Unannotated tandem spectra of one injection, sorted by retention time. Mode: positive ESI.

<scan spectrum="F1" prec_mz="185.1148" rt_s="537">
<mzs>97.0638 105.9356 110.0689 114.9543 125.0321 127.0961 129.1027 132.9760 133.9580 143.9184 146.9613 155.9754 159.0301 163.1217 163.9408 163.9933 178.9909 185.1149</mzs>
<intensities>2329 1438 1130 1164 1130 1369 1438 1540 1335 2773 1233 2636 1164 3047 1576 1781 1164 9999</intensities>
</scan>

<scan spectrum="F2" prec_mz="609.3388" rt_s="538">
<mzs>153.0879 184.0739 212.1460 249.0975 256.8586 257.0821 329.8605 370.9324 426.9169 454.0624 483.2169 490.8408 533.0167 549.4967 551.4387 577.3677 606.3713 609.3369</mzs>
<intensities>821 1804 742 942 882 962 742 742 742 742 742 742 1042 882 842 821 862 9999</intensities>
</scan>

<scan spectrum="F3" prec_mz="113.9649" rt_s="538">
<mzs>81.9969 82.9945 83.0585 86.9946 90.9490 91.0030 91.9545 92.0018 100.0063 100.9475 101.0048 102.0044 103.0091 108.0140 110.0090 113.9642</mzs>
<intensities>1642 962 773 736 1189 2170 622 1472 3923 1566 622 925 377 717 755 9999</intensities>
</scan>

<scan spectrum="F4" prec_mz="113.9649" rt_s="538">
<mzs>81.9967 82.9207 82.9953 83.0598 90.9476 91.0019 92.0007 92.9971 94.0197 96.9390 97.0659 99.0051 100.9428 101.0049 104.0034 105.9399 108.0138 113.9646</mzs>
<intensities>1359 358 1194 493 1313 4924 4836 835 507 403 448 507 522 1671 627 313 776 9999</intensities>
</scan>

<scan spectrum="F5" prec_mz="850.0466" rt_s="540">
<mzs>111.0895 169.1249 248.9106 292.9323 299.8691 391.9359 399.0042 483.1763 586.8744 674.3569 675.9902 696.0245 786.4744 807.8068 807.9218 807.9943 809.0088 850.0366</mzs>
<intensities>644 808 763 554 599 614 659 748 688 763 599 704 644 674 868 9999 2275 2964</intensities>
</scan>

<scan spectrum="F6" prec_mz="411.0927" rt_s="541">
<mzs>101.0691 137.0576 147.0861 191.0613 193.9961 199.1042 233.0496 237.1114 298.0296 302.9660 328.2142 331.9023 355.6553 359.2470 369.9939 409.1905 409.2235 411.0927</mzs>
<intensities>1482 1185 1815 1037 1371 1333 1555 1371 1333 1371 2593 1371 1741 1777 1333 1148 1482 9999</intensities>
</scan>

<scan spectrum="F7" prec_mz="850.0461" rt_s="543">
<mzs>86.0975 123.0810 136.0141 157.0263 157.1001 206.0868 219.1084 234.9605 238.9704 244.9261 248.9121 329.9719 426.8712 563.9629 775.7284 808.0035 809.0029 840.9246</mzs>
<intensities>499 610 527 541 555 874 527 499 499 763 679 693 638 624 513 9999 2441 555</intensities>
</scan>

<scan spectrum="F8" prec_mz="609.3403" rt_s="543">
<mzs>86.1019 189.0161 231.0452 242.9745 258.0440 266.1550 276.1573 340.9177 394.3071 412.0268 426.9247 447.3056 515.1557 561.2066 573.1194 607.3314 607.5859 609.3365</mzs>
<intensities>1166 1611 1194 1028 1055 1333 1444 1139 1111 1055 1083 1278 1389 1389 1028 1694 1055 9999</intensities>
</scan>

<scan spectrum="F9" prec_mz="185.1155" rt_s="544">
<mzs>95.9752 97.9713 114.9685 116.9760 127.0936 133.9778 135.9682 143.9196 145.9500 154.0546 156.9960 159.0097 160.9899 161.9713 167.1450 173.1466 179.9549 185.1190</mzs>
<intensities>998 855 736 1188 926 1544 760 736 760 784 1258 926 1188 689 1164 1188 998 9999</intensities>
</scan>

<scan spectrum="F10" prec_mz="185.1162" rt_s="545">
<mzs>84.9624 93.9538 102.9734 112.1198 113.9660 114.9580 123.1218 126.0584 132.0251 133.1069 143.9238 143.9683 150.9800 151.9749 162.0061 163.1190 172.9857 185.1169</mzs>
<intensities>2610 1544 1396 1396 1250 2536 1581 1323 1323 1360 1471 1691 1581 1581 1360 1360 1802 9999</intensities>
</scan>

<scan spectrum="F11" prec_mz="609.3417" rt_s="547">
<mzs>123.0818 131.1070 138.0554 154.9841 184.0750 184.9502 228.9777 233.0681 281.0030 293.1354 313.1723 317.9872 326.0192 441.0941 514.0142 549.8151 568.2439 609.3365</mzs>
<intensities>1005 1084 1164 1269 2063 979 952 1005 1005 979 1084 952 1084 1190 1799 1217 1111 9999</intensities>
</scan>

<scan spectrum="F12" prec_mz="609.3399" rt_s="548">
<mzs>82.9482 85.0683 166.0917 177.1129 291.0340 302.0866 374.8206 375.2562 398.7358 401.2411 412.7916 446.0205 481.5436 501.7182 521.1586 523.2403 530.3478 609.3387</mzs>
<intensities>921 1096 899 1096 921 833 833 833 921 1338 899 811 1228 811 1075 811 877 9999</intensities>
</scan>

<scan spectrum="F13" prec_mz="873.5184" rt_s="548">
<mzs>168.9843 176.9713 199.0557 243.0538 285.0600 303.0116 310.0739 332.7875 339.1501 447.2642 681.4026 697.0001 712.0225 712.4701 775.4758 869.5660 870.5646 873.5188</mzs>
<intensities>472 448 507 436 495 448 531 436 436 495 460 483 448 590 790 743 1120 9999</intensities>
</scan>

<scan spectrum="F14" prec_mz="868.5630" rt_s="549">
<mzs>104.1046 169.0828 198.9261 233.2021 240.9399 278.2204 293.0782 328.8483 344.7811 394.9270 413.0163 419.1993 432.9793 481.3734 552.3424 616.3867 659.7606 868.5692</mzs>
<intensities>851 875 828 1252 945 875 1158 1158 875 945 898 875 875 875 969 945 875 9999</intensities>
</scan>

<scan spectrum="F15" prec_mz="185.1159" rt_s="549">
<mzs>77.0086 92.8696 98.9711 123.9700 124.0868 127.9287 132.9653 142.9586 143.9162 143.9603 161.0461 163.9340 163.9935 167.1431 178.9628 179.9812 181.9518 185.1158</mzs>
<intensities>1774 1290 1387 1322 1129 1484 1290 1548 1451 1516 1548 1290 1484 1225 1129 1484 1581 9999</intensities>
</scan>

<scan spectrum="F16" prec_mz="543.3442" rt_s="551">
<mzs>86.0974 104.1081 146.9837 162.9486 180.9583 184.0772 192.9569 240.1000 341.3048 342.3096 443.2569 465.2327 487.2791 488.2842 506.3554 507.3633 513.8049 543.3430</mzs>
<intensities>1088 7807 1022 465 313 258 352 244 1739 446 338 305 5942 1277 836 415 465 9999</intensities>
</scan>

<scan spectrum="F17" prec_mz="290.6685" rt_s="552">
<mzs>81.0739 97.1034 99.1140 118.9969 129.0671 136.9075 138.0967 154.0012 166.1066 177.9644 184.0366 204.9077 224.0552 252.9545 256.0007 263.1594 266.9051 269.9797</mzs>
<intensities>5000 3952 4419 4187 4768 3952 4301 6860 5234 4650 5463 4301 4650 9999 6513 4650 4650 4882</intensities>
</scan>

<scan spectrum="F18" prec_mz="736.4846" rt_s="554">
<mzs>89.0594 104.1072 105.0442 133.1003 233.1943 271.1490 277.2078 323.0069 358.9276 368.2032 405.6568 469.1875 475.0284 619.7225 684.0617 704.1661 719.4470 736.4811</mzs>
<intensities>1463 687 570 518 816 531 945 544 518 764 570 738 712 674 609 557 583 9999</intensities>
</scan>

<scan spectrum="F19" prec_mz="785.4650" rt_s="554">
<mzs>104.1092 155.0133 184.0760 226.9942 291.9040 304.0822 321.9544 325.1715 327.6890 357.6978 359.2495 417.2249 430.4373 542.2700 584.6931 599.1836 617.2675 785.4719</mzs>
<intensities>1648 842 677 787 1300 861 897 714 842 787 806 677 751 769 714 677 879 9999</intensities>
</scan>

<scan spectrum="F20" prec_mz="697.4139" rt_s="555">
<mzs>80.9489 89.0618 104.1079 121.0617 155.0309 156.0780 161.0785 184.0747 240.9520 393.2122 393.2859 529.2899 637.6224 694.4693 694.7569 695.3322 695.4688 697.4152</mzs>
<intensities>117 130 145 121 132 102 128 136 108 106 106 123 104 251 106 104 112 9999</intensities>
</scan>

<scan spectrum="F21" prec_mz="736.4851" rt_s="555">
<mzs>99.0455 133.0910 157.0246 209.1100 233.1938 237.1319 271.9765 285.9182 295.8938 316.1938 325.0027 348.9079 367.2693 395.2078 420.0915 521.1200 719.4518 736.4837</mzs>
<intensities>904 1002 880 1321 1492 1565 929 1076 1076 904 880 1027 904 953 880 1174 880 9999</intensities>
</scan>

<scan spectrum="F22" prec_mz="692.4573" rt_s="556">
<mzs>89.0532 104.0414 184.0763 203.9953 209.1160 217.1197 227.1271 233.1929 253.1402 277.2144 322.2420 331.0786 341.7051 370.9127 393.3019 447.1194 477.2303 692.4572</mzs>
<intensities>1689 1345 2379 1379 1827 1310 1276 3310 1310 2619 1413 1448 1827 1586 1759 1310 1448 9999</intensities>
</scan>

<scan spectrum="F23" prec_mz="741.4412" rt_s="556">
<mzs>98.9745 146.0940 225.0275 264.8351 277.2097 287.1154 367.1605 375.1844 382.1434 434.8771 453.8849 487.2657 489.9529 531.2014 543.9533 567.0917 728.0222 741.4381</mzs>
<intensities>607 951 885 607 607 672 655 1114 869 901 623 853 705 754 655 640 688 9999</intensities>
</scan>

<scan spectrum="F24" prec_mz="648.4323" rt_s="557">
<mzs>133.0895 159.1213 165.0902 173.9950 177.1178 184.0717 189.1225 205.1145 209.1206 218.1746 224.9326 233.1893 259.2128 265.1768 277.2169 315.1388 574.4980 648.4300</mzs>
<intensities>914 647 577 591 1125 1632 689 577 619 562 1083 2798 591 562 1139 942 633 9999</intensities>
</scan>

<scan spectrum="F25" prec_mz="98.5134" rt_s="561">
<mzs>77.9992 79.0003 80.9332 81.9676 82.9939 83.0872 87.0050 88.0104 95.0129 96.0107 97.0109</mzs>
<intensities>1173 630 473 368 701 560 9999 771 1401 8422 1506</intensities>
</scan>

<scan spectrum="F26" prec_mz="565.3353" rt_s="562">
<mzs>124.0850 144.0774 149.0919 219.1635 241.9827 271.1196 282.0831 282.1383 401.7421 474.8346 495.5852 520.0115 539.0410 539.7050 545.0292 562.3840 563.2458 565.3344</mzs>
<intensities>218 198 188 193 198 223 183 198 218 188 183 188 263 228 327 188 183 9999</intensities>
</scan>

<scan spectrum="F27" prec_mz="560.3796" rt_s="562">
<mzs>89.0647 119.0863 133.0886 142.9801 181.0466 218.8412 228.1120 233.1885 297.1698 358.0067 359.8292 392.2333 447.7144 494.0084 515.2630 529.8218 545.3610 560.3719</mzs>
<intensities>1488 1161 2113 1339 1101 1101 1101 1220 1279 1577 1101 1220 1161 1131 1161 1637 1161 9999</intensities>
</scan>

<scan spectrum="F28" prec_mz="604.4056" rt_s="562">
<mzs>85.0659 121.0654 125.0007 176.0378 178.9645 179.1089 196.9586 217.1231 223.0387 223.0988 233.1964 285.1454 321.2511 337.1042 467.3382 494.3504 558.3113 604.4102</mzs>
<intensities>1346 3549 1428 1470 1510 1510 1673 1919 1388 1388 3264 1510 2081 1592 1632 1346 1510 9999</intensities>
</scan>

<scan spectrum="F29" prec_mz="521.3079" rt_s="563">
<mzs>86.0980 104.1069 105.0164 125.0018 141.0254 184.0424 184.0742 197.1359 199.0604 267.1580 359.2156 361.1994 436.2389 506.3723 507.4950 518.3564 519.3993 521.3095</mzs>
<intensities>207 457 108 96 108 92 1717 92 96 112 101 92 94 191 101 94 112 9999</intensities>
</scan>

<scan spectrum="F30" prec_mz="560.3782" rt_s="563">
<mzs>104.1063 143.9957 181.0849 197.0491 200.1098 225.1496 234.1976 244.8264 277.2130 280.2836 293.1022 293.1789 294.6821 322.0857 348.0321 375.0074 515.3644 560.3821</mzs>
<intensities>2262 1476 1246 1279 1246 1476 1377 2032 1902 1540 1344 1213 1246 1705 1246 1246 1869 9999</intensities>
</scan>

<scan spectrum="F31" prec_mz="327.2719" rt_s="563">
<mzs>77.0056 91.0571 150.9458 173.1354 179.1786 185.9794 193.1179 195.1051 255.0683 255.1213 260.0149 269.1388 271.9723 279.9052 288.1057 307.2170 325.2676 327.2745</mzs>
<intensities>6933 1344 1387 1428 1512 1681 1512 1765 1765 1975 1512 1428 2732 1891 1512 2646 1638 9999</intensities>
</scan>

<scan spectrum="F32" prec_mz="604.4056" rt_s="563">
<mzs>91.0382 133.0901 147.1208 165.0872 184.0772 189.0508 205.1016 207.1015 267.1187 270.1106 277.2263 391.9565 398.8047 483.1029 536.7979 547.3643 558.0032 604.4025</mzs>
<intensities>2666 5039 3332 6664 2741 2888 2593 3925 2741 2666 2815 3925 2888 3259 2666 2666 2815 9999</intensities>
</scan>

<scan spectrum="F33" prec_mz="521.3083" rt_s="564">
<mzs>104.1088 125.0010 155.0371 163.1153 183.0626 184.0740 200.9612 223.1741 335.0679 341.3052 348.1045 395.9577 440.1159 498.4971 501.2289 506.3581 508.0028 521.3085</mzs>
<intensities>628 607 168 185 262 2101 171 181 199 147 168 150 161 286 161 234 220 9999</intensities>
</scan>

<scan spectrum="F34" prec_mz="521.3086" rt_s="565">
<mzs>86.0963 104.1100 125.0001 133.1061 158.0908 175.0432 184.0730 185.0726 206.1468 283.1689 288.9903 312.0295 397.2667 439.2381 478.0653 501.2558 519.3759 521.3076</mzs>
<intensities>524 1750 933 472 514 440 5190 419 545 524 482 514 451 419 451 472 828 9999</intensities>
</scan>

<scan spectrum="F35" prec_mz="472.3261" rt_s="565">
<mzs>89.0598 95.0865 113.1358 121.0662 127.0747 131.0008 133.0921 134.0884 209.0773 252.1861 300.2285 315.1861 327.9652 368.9992 385.2733 423.1306 454.1600 472.3287</mzs>
<intensities>1445 2015 1521 2129 1293 1483 1940 1330 1293 1445 1787 3574 1559 1597 2091 1521 1825 9999</intensities>
</scan>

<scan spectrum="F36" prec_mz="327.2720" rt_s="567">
<mzs>77.0113 86.0963 95.0187 97.0203 97.1027 115.0563 131.9324 171.0131 175.0248 176.9889 202.9134 213.0794 215.0217 241.1964 267.1573 298.1501 306.6979 327.2750</mzs>
<intensities>1450 1412 1527 1183 1640 1755 1412 1260 1183 2060 2137 1335 1297 1412 1565 1832 2099 9999</intensities>
</scan>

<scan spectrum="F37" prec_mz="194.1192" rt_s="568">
<mzs>83.9278 97.1037 107.9576 108.9601 125.9860 131.0033 135.0416 137.1321 146.9694 149.0137 149.9426 151.0838 152.9373 159.0212 166.9855 170.9255 189.9718 194.1192</mzs>
<intensities>939 1155 1444 1372 1191 2093 1155 1011 1335 1407 2021 1625 2383 1300 1444 1011 1300 9999</intensities>
</scan>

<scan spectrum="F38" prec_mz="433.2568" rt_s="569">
<mzs>80.9467 165.1014 172.9568 197.0169 212.0173 225.1096 230.9906 257.2324 296.1102 321.1354 330.9470 331.2988 370.9190 373.1511 393.3003 395.9659 431.3843 433.2554</mzs>
<intensities>314 323 285 285 323 409 304 323 352 342 323 352 304 381 723 323 362 9999</intensities>
</scan>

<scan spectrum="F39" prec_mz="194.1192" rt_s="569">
<mzs>96.9370 107.9609 126.9994 135.0435 136.0485 146.9774 148.9894 149.0127 149.0507 152.9415 154.9822 168.9445 169.9617 172.9801 177.0256 179.9712 184.9261 194.1153</mzs>
<intensities>1005 1937 861 3515 933 1053 1268 2464 909 885 765 789 837 1459 909 789 694 9999</intensities>
</scan>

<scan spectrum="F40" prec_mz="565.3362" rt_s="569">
<mzs>130.8897 203.9428 215.0842 227.0942 260.2852 301.0437 301.1694 311.1476 362.9628 392.0091 435.2594 437.1619 443.5408 456.5052 495.7525 543.0190 563.3778 565.3344</mzs>
<intensities>926 737 756 1058 775 737 832 794 756 945 1001 775 1058 794 756 813 832 9999</intensities>
</scan>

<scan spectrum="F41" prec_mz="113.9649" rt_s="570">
<mzs>82.9941 84.9607 90.0017 90.9476 91.0031 92.0023 97.9736 100.0060 101.0075 102.0110 103.0131 110.0181 111.9710 112.0199 113.9652</mzs>
<intensities>969 995 1021 2095 3166 3271 1047 1256 812 969 1990 812 1152 969 9999</intensities>
</scan>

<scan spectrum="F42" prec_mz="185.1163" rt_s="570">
<mzs>75.0284 84.9648 95.0166 117.9869 126.0438 129.9588 139.1134 139.9889 142.9746 143.9184 143.9596 143.9986 160.0957 160.9830 162.0086 165.0352 169.0850 185.1160</mzs>
<intensities>2978 2695 1595 1560 1489 1348 1595 1737 2234 2446 2729 1525 1383 1383 1560 1489 1454 9999</intensities>
</scan>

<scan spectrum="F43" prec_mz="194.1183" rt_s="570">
<mzs>108.9647 123.9772 135.0430 136.0476 137.0598 145.9275 151.9507 152.9599 153.9513 154.9647 155.0519 167.0680 169.9630 170.9637 171.9602 178.0132 180.1173 194.1192</mzs>
<intensities>693 736 909 757 995 736 2208 1147 736 1363 1125 671 1341 1082 974 909 823 9999</intensities>
</scan>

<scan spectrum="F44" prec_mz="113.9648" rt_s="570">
<mzs>81.9963 82.9949 83.0584 85.0072 85.0301 90.0011 90.9474 91.0030 92.0026 100.0091 100.9481 101.0050 102.0081 103.0131 105.9371 108.0142 113.9647</mzs>
<intensities>951 995 1615 663 708 730 3540 5488 907 1040 464 2058 1460 2146 641 1106 9999</intensities>
</scan>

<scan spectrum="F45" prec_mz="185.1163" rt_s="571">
<mzs>84.9605 93.9514 115.9666 116.9532 122.9154 123.9435 143.9178 144.9903 161.9734 163.1126 164.9867 166.9928 167.0230 173.0602 179.9877 180.0190 181.9517 185.1147</mzs>
<intensities>1404 1130 1918 1233 1644 1267 1472 1164 2295 1712 1199 1472 1369 1267 1233 2054 1404 9999</intensities>
</scan>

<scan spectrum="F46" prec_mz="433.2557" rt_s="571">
<mzs>131.0927 157.0866 179.9982 191.0285 213.0005 220.0333 226.9032 237.0007 242.0022 269.0852 281.1143 350.2775 371.2178 388.7357 397.0490 404.8399 413.2922 433.2521</mzs>
<intensities>1246 2098 1279 1509 1246 1213 1279 1803 1410 1180 1410 1311 1344 1180 1180 1246 2590 9999</intensities>
</scan>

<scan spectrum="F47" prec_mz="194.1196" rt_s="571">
<mzs>83.0212 85.9469 130.9798 131.0022 133.0847 135.0446 136.0518 149.0127 149.9615 150.0927 151.9421 152.9519 152.9865 153.9514 169.9558 170.9443 183.0075 194.1182</mzs>
<intensities>584 1034 1034 652 944 2741 696 764 764 764 1932 584 854 1101 809 696 674 9999</intensities>
</scan>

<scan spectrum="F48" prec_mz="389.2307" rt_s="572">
<mzs>105.0690 121.9681 146.9815 149.0244 174.9456 190.9603 199.0999 225.0428 226.9830 286.9961 303.1127 333.0654 333.1160 360.2057 367.1797 387.1673 387.2056 389.2310</mzs>
<intensities>515 500 545 1182 757 591 697 833 727 576 1076 530 515 637 530 545 576 9999</intensities>
</scan>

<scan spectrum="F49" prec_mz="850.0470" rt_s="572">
<mzs>215.9684 221.1385 245.9411 254.1467 330.9678 334.7494 337.9325 344.9352 357.9557 429.9853 551.4213 555.0671 799.4418 807.9989 808.9939 810.0337 844.9197 850.0477</mzs>
<intensities>842 582 1149 551 597 597 597 597 551 551 643 551 735 9999 1638 674 597 1883</intensities>
</scan>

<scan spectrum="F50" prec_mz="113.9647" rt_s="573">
<mzs>81.9957 83.0613 90.9470 91.0007 95.0540 98.0072 99.0040 100.0075 103.0121 113.9640</mzs>
<intensities>1761 1761 9066 4506 2331 2073 1710 3781 1916 9999</intensities>
</scan>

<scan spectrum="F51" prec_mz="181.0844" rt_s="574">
<mzs>96.9070 113.9657 123.0413 123.0822 138.9604 139.0782 139.9228 139.9668 140.9578 141.9590 149.0278 155.9759 156.9542 157.9344 159.9717 167.9838 177.0155 181.0829</mzs>
<intensities>1227 5239 3086 1263 1376 1301 2230 2937 3010 9999 1263 2342 1859 2230 4460 1859 1376 3493</intensities>
</scan>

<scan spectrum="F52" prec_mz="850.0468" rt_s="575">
<mzs>115.0355 164.1067 167.9382 212.9163 238.9539 246.8134 249.9005 281.0492 321.1152 341.7483 359.9553 407.0255 453.1691 543.9528 663.3939 807.9985 809.0106 850.0526</mzs>
<intensities>984 984 1410 1144 984 984 1037 1064 1489 1011 1489 1037 1091 1329 1064 9999 5717 3164</intensities>
</scan>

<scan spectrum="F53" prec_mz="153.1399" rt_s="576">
<mzs>101.9522 107.9638 109.9569 113.9667 116.9958 119.0880 123.9562 125.9669 131.9464 136.0501 143.9714 153.1394</mzs>
<intensities>619 1330 1238 504 895 390 757 826 573 917 642 9999</intensities>
</scan>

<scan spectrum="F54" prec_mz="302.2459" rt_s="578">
<mzs>86.0694 93.0734 130.0379 137.0572 154.9123 154.9705 187.0975 202.9985 212.2325 214.8458 227.8609 237.8707 253.8348 256.2022 262.8936 269.0461 280.8793 302.2484</mzs>
<intensities>1850 1378 2047 1299 1181 1299 1378 1417 1339 1811 1732 1339 1181 1299 1102 984 1417 9999</intensities>
</scan>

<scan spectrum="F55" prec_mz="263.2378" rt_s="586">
<mzs>81.0744 85.0677 95.0872 105.0636 109.0999 113.0955 119.0867 123.1142 145.0626 181.1601 196.9888 197.9907 219.2111 223.0924 230.0166 245.2376 258.9320 263.2391</mzs>
<intensities>1352 782 3762 761 1543 825 1099 1036 846 719 761 761 761 1057 761 1395 761 9999</intensities>
</scan>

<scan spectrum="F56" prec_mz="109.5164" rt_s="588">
<mzs>78.0000 80.9405 82.0027 82.9968 86.0076 86.9792 87.0051 88.0051 91.0038 91.9993 95.0152 96.0106 97.0113 98.0112 99.0114 99.9463 105.0161 106.0150</mzs>
<intensities>3144 378 350 1085 701 281 9999 1126 240 378 742 4992 1058 419 659 625 549 240</intensities>
</scan>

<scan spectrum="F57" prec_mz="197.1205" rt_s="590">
<mzs>97.1036 108.0545 112.9940 113.9375 115.0774 126.9626 131.0042 133.9573 137.1260 139.9815 149.0133 150.0218 154.9677 172.9755 174.9688 175.1614 177.9579 179.1431</mzs>
<intensities>1743 1651 1467 1467 2156 1697 9999 1467 1514 1514 6699 1926 2156 1743 1651 2568 1835 2064</intensities>
</scan>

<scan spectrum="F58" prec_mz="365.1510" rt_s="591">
<mzs>111.0641 122.0769 180.9845 181.0853 188.9953 202.0440 209.0909 237.1184 238.0645 263.0908 284.9085 324.7611 335.9009 337.2297 342.7765 347.1437 363.2206 365.1535</mzs>
<intensities>1529 1940 1418 1455 2536 1642 1493 2015 1791 1529 1380 2798 1418 1903 1493 3769 1865 9999</intensities>
</scan>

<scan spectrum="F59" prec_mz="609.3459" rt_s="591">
<mzs>93.0671 138.0582 179.1075 213.1175 244.8764 258.0559 269.0130 278.9781 302.2498 303.9184 342.2008 424.0675 495.5999 553.1271 606.0687 606.3776 607.3367 609.3506</mzs>
<intensities>1064 752 752 789 881 807 826 734 1101 862 752 844 807 752 972 1284 1412 9999</intensities>
</scan>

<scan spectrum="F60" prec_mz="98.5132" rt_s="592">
<mzs>77.0012 79.0169 87.0041 88.0021 96.0093 97.0085</mzs>
<intensities>1837 1766 9999 1272 7455 3003</intensities>
</scan>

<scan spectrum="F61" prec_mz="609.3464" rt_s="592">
<mzs>77.0053 85.0646 89.0615 133.0952 163.0111 190.1154 215.0810 235.1015 241.1339 253.1011 278.0916 302.2631 331.1440 333.1538 334.1629 464.0249 606.0391 609.3488</mzs>
<intensities>599 694 568 820 788 851 662 568 678 631 631 788 788 2697 2240 583 773 9999</intensities>
</scan>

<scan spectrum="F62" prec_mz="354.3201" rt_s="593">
<mzs>75.0257 95.0166 101.0467 117.0713 131.0069 131.0896 133.1099 145.1052 173.0627 228.9363 255.2180 267.1624 313.2920 331.3024 332.3151 339.2020 352.1649 354.3193</mzs>
<intensities>699 1256 763 1399 715 1940 668 699 826 652 668 699 1828 9999 1971 954 699 4150</intensities>
</scan>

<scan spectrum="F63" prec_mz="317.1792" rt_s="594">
<mzs>84.9622 97.1033 97.9665 123.0136 127.0774 147.0034 156.8949 195.1471 200.9531 222.0872 222.8669 225.0421 275.1853 276.1241 279.2341 297.0792 298.8964 317.1802</mzs>
<intensities>759 870 870 669 1205 737 692 692 804 1161 893 692 781 870 759 804 714 9999</intensities>
</scan>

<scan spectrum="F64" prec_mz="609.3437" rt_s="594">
<mzs>89.0611 167.1077 199.0575 237.1110 260.0836 267.1123 276.2120 309.1290 327.1529 329.1164 331.1478 332.1448 333.1504 334.1602 433.1783 607.3140 607.3921 609.3459</mzs>
<intensities>674 760 743 777 881 829 674 1122 674 1070 1174 1520 9721 1986 674 1693 1070 9999</intensities>
</scan>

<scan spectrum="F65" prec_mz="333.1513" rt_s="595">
<mzs>80.9486 123.0417 140.9857 163.0789 167.0399 182.9643 182.9913 184.1714 208.9691 215.0844 236.0293 237.0660 249.8843 277.0808 314.0882 331.1294 331.2177 333.1529</mzs>
<intensities>2583 1625 1666 1500 2583 1999 1666 1666 1583 1542 1666 1750 1833 2959 2707 2707 3542 9999</intensities>
</scan>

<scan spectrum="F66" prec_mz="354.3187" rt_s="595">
<mzs>75.0264 77.0048 89.0449 97.0455 99.0605 117.0748 131.0896 194.9895 214.9120 285.1729 286.1760 295.2824 303.1804 313.2930 331.3044 332.3067 349.3134 354.3162</mzs>
<intensities>1584 1178 1542 1285 1542 1905 2055 1028 1157 2934 1499 1306 1542 3191 9999 2184 2120 6874</intensities>
</scan>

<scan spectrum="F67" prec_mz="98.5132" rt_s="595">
<mzs>77.9984 78.9997 82.9996 87.0047 88.0047 90.9509 95.0116 96.0109 97.0097</mzs>
<intensities>471 398 856 4101 410 289 989 9999 2895</intensities>
</scan>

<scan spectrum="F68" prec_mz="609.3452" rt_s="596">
<mzs>123.0445 124.0789 166.0511 182.9554 193.1116 329.1070 332.1555 333.1505 346.1205 365.1175 386.1688 437.1391 438.7646 466.0638 537.2638 574.8082 607.3055 609.3496</mzs>
<intensities>899 899 756 828 756 989 828 1187 792 917 881 737 828 792 756 828 1295 9999</intensities>
</scan>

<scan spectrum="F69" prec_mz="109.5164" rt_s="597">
<mzs>78.0005 78.9997 81.9391 85.9238 86.0079 87.0054 88.0058 95.0100 96.0110 96.0378 97.0082 98.0137 99.0154 105.0158</mzs>
<intensities>1693 408 372 225 724 9999 596 211 7485 257 1087 509 922 518</intensities>
</scan>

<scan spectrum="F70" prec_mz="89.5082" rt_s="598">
<mzs>77.9996 82.9990 86.0069 87.0057 88.0074</mzs>
<intensities>2636 1168 2113 9999 590</intensities>
</scan>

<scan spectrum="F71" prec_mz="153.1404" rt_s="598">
<mzs>83.9286 88.0033 93.0704 108.0853 109.9577 111.9490 112.9273 115.9443 124.0781 134.0591 142.9712 153.1404</mzs>
<intensities>915 1128 1067 762 1250 1036 1158 884 1525 1158 3232 9999</intensities>
</scan>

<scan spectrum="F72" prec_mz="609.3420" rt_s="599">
<mzs>133.0849 139.1125 165.0908 168.8489 194.9992 204.0667 210.0872 233.7845 236.1468 320.9194 326.9097 352.9345 371.8533 374.9157 424.8590 547.4717 607.3253 609.3409</mzs>
<intensities>983 491 903 571 757 505 531 651 664 558 491 558 518 478 491 571 531 9999</intensities>
</scan>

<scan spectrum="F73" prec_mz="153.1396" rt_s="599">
<mzs>107.9677 109.0785 111.0189 112.9667 127.9672 128.9382 137.0422 142.9662 150.0351 153.1407</mzs>
<intensities>1184 899 833 855 482 702 526 658 921 9999</intensities>
</scan>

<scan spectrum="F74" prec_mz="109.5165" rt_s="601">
<mzs>78.0010 82.9987 83.9985 86.0099 87.0054 88.0060 90.9493 96.0104 97.0098 98.0145 99.0138 99.9517 105.0153</mzs>
<intensities>1262 711 290 320 9999 484 201 2759 845 532 730 398 342</intensities>
</scan>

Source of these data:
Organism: Mus musculus
Instrument: maXis 4G
Preparation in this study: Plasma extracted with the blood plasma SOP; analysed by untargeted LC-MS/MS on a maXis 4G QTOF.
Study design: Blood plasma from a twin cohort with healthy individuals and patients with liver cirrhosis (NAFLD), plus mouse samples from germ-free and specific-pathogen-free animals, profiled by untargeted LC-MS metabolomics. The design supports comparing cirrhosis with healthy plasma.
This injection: group: germ-free mouse
Data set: Nobel twin study blood plasma
Tags: blood, serum, twins, NAFLD, Cirrhosis
Repository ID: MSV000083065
